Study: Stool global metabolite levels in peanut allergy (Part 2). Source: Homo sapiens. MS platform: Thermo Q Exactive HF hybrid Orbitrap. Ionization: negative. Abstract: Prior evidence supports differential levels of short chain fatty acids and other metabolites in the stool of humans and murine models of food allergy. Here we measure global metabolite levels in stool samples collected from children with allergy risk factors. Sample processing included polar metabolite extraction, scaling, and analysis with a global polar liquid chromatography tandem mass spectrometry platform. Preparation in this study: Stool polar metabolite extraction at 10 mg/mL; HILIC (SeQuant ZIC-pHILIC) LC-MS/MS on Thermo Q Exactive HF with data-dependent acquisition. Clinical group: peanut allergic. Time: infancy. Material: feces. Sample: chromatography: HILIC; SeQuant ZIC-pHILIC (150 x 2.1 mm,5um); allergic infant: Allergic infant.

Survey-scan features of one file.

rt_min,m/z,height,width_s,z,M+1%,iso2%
4.77,128.0790,7.4e4,12,-,-,-
4.77,116.0706,6.5e4,15,-,-,-
4.77,257.0301,4.8e4,23,-,-,-
4.77,175.0607,4.7e4,30,-,-,-
4.81,230.0125,7.5e4,19,-,-,-
4.81,111.0191,6.0e4,11,-,-,-
4.83,117.0775,2.0e5,12,-,-,-
4.83,115.0757,1.2e5,24,-,-,-
4.83,115.0393,5.6e4,16,-,-,-
4.83,126.0380,5.6e4,6,-,-,-
4.85,337.0565,5.3e4,24,-,-,-
4.87,83.0127,1.1e5,24,-,-,-
4.87,135.0444,9.3e4,12,-,-,-
4.87,205.0170,5.5e4,15,-,-,-
4.87,105.9352,4.7e4,10,-,-,-
4.87,119.0592,4.5e4,9,-,-,-
4.91,113.0236,1.0e5,19,-,-,-
4.93,101.0234,2.1e5,24,-,-,-
4.93,152.0823,1.3e5,19,-,-,-
4.93,131.0342,9.6e4,20,-,-,-
4.93,161.0449,7.2e4,8,-,-,-
4.93,121.0649,6.5e4,5,-,-,-
4.93,191.0178,6.3e4,18,-,-,-
4.93,285.0403,5.6e4,21,-,-,-
4.95,100.0394,2.9e5,25,-,-,-
4.95,126.0382,1.1e5,13,-,-,-
4.95,111.0192,7.0e4,11,-,-,-
4.95,383.0442,4.1e4,14,-,-,-
4.97,333.1342,1.3e5,37,-,-,-
4.97,75.0440,8.3e4,18,-,-,-
4.97,319.0127,6.6e4,19,-,-,-
5.00,325.0874,2.2e5,52,-,-,-
5.00,151.0506,8.4e4,18,-,-,-
5.00,215.0556,4.5e4,58,-,-,-
5.02,115.0392,1.2e5,13,-,-,-
5.02,148.0689,1.0e5,6,-,-,-
5.02,186.0769,7.7e4,6,-,-,-
5.02,129.0548,6.6e4,14,-,-,-
5.02,279.1350,6.3e4,48,-,-,-
5.02,116.9337,4.2e4,10,-,-,-
